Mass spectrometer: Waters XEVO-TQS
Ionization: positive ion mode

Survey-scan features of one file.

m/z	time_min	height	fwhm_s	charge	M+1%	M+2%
137.367	1.30	2.0e7	17	-	-	-
120.854	1.32	1.9e7	9	-	-	-
121.750	1.32	1.8e7	10	-	-	-
120.406	1.32	1.7e7	10	-	-	-
121.558	1.32	1.7e7	6	-	-	-
122.262	1.32	1.4e7	9	-	-	-
121.494	1.32	1.3e7	8	-	-	-
131.094	1.34	1.7e7	6	-	-	-
130.966	1.34	1.7e7	6	-	-	-
130.646	1.34	1.6e7	6	-	-	-
163.161	1.34	1.5e7	9	-	-	-
130.774	1.34	1.4e7	5	-	-	-
130.582	1.34	1.4e7	5	-	-	-
162.841	1.34	1.4e7	10	-	-	-
131.030	1.34	1.4e7	6	-	-	-
130.902	1.34	1.4e7	6	-	-	-
131.159	1.34	1.3e7	5	-	-	-
131.223	1.34	1.3e7	6	-	-	-
130.838	1.34	1.3e7	5	-	-	-
163.033	1.35	1.4e7	10	-	-	-
164.057	1.49	2.9e7	10	-	-	-
163.993	1.49	2.8e7	10	-	-	-
163.801	1.49	2.8e7	9	-	-	-
163.737	1.49	2.8e7	9	-	-	-
164.121	1.49	2.7e7	10	-	-	-
163.929	1.49	2.7e7	10	-	-	-
163.609	1.49	2.4e7	10	-	-	-
163.865	1.49	2.4e7	10	-	-	-
164.185	1.49	2.3e7	10	-	-	-
163.673	1.49	2.3e7	14	-	-	-
164.249	1.49	2.0e7	10	-	-	-
163.481	1.49	1.8e7	12	-	-	-
164.313	1.49	1.5e7	12	-	-	-
163.417	1.49	1.5e7	9	-	-	-
163.545	1.50	2.2e7	10	-	-	-
149.848	1.62	1.4e7	6	-	-	-
149.912	1.62	1.3e7	5	-	-	-
149.976	1.64	1.6e7	5	-	-	-
149.720	1.64	1.3e7	5	-	-	-
149.592	1.64	1.3e7	7	-	-	-
157.977	1.72	1.3e7	15	-	-	-
139.543	1.74	3.3e7	16	-	-	-
139.479	1.74	3.0e7	19	-	-	-
98.772	1.74	1.4e7	13	-	-	-
98.708	1.74	1.4e7	15	-	-	-
157.529	1.74	1.3e7	15	-	-	-
98.644	1.74	1.3e7	11	-	-	-
157.785	1.74	1.3e7	24	-	-	-
139.735	1.75	4.1e7	13	-	-	-
139.927	1.75	4.1e7	18	-	-	-
140.055	1.75	4.0e7	15	-	-	-
140.119	1.75	4.0e7	13	-	-	-
139.607	1.75	3.9e7	17	-	-	-
139.799	1.75	3.9e7	19	-	-	-
139.991	1.75	3.9e7	14	-	-	-
139.415	1.75	3.5e7	12	-	-	-
140.183	1.75	2.8e7	16	-	-	-
98.836	1.75	1.4e7	16	-	-	-
99.028	1.75	1.3e7	17	-	-	-
139.671	1.77	3.5e7	16	-	-	-
140.247	1.77	2.2e7	15	-	-	-
139.351	1.77	2.2e7	20	-	-	-
157.849	1.77	1.7e7	15	-	-	-
157.913	1.77	1.5e7	18	-	-	-
98.964	1.77	1.5e7	20	-	-	-
157.721	1.77	1.4e7	17	-	-	-
202.140	2.19	1.6e7	5	-	-	-
202.012	2.19	1.5e7	6	-	-	-
202.204	2.19	1.5e7	5	-	-	-
201.948	2.19	1.4e7	5	-	-	-
202.268	2.19	1.3e7	5	-	-	-
202.076	2.19	1.3e7	5	-	-	-
201.820	2.21	1.7e7	5	-	-	-
201.884	2.21	1.5e7	5	-	-	-
135.383	2.42	1.3e7	8	-	-	-
135.767	2.44	4.4e7	8	-	-	-
135.959	2.44	4.1e7	8	-	-	-
136.023	2.44	4.1e7	8	-	-	-
136.087	2.44	4.1e7	8	-	-	-
135.831	2.44	4.0e7	8	-	-	-
135.703	2.44	3.9e7	8	-	-	-
135.575	2.44	3.9e7	8	-	-	-
135.639	2.44	3.8e7	7	-	-	-
135.895	2.44	3.8e7	8	-	-	-
136.151	2.44	3.8e7	8	-	-	-
135.511	2.44	3.4e7	6	-	-	-
135.447	2.44	2.8e7	7	-	-	-
136.343	2.44	1.4e7	8	-	-	-
136.215	2.46	3.5e7	8	-	-	-
136.279	2.46	2.4e7	8	-	-	-
268.001	2.79	1.3e8	8	-	-	-
267.809	2.79	1.3e8	8	-	-	-
267.745	2.79	1.3e8	8	-	-	-
267.937	2.79	1.3e8	8	-	-	-
268.193	2.79	1.3e8	8	-	-	-
268.129	2.79	1.3e8	8	-	-	-
268.065	2.79	1.3e8	8	-	-	-
268.385	2.79	8.0e7	6	-	-	-
268.449	2.79	6.0e7	6	-	-	-
268.898	2.79	3.8e7	6	-	-	-
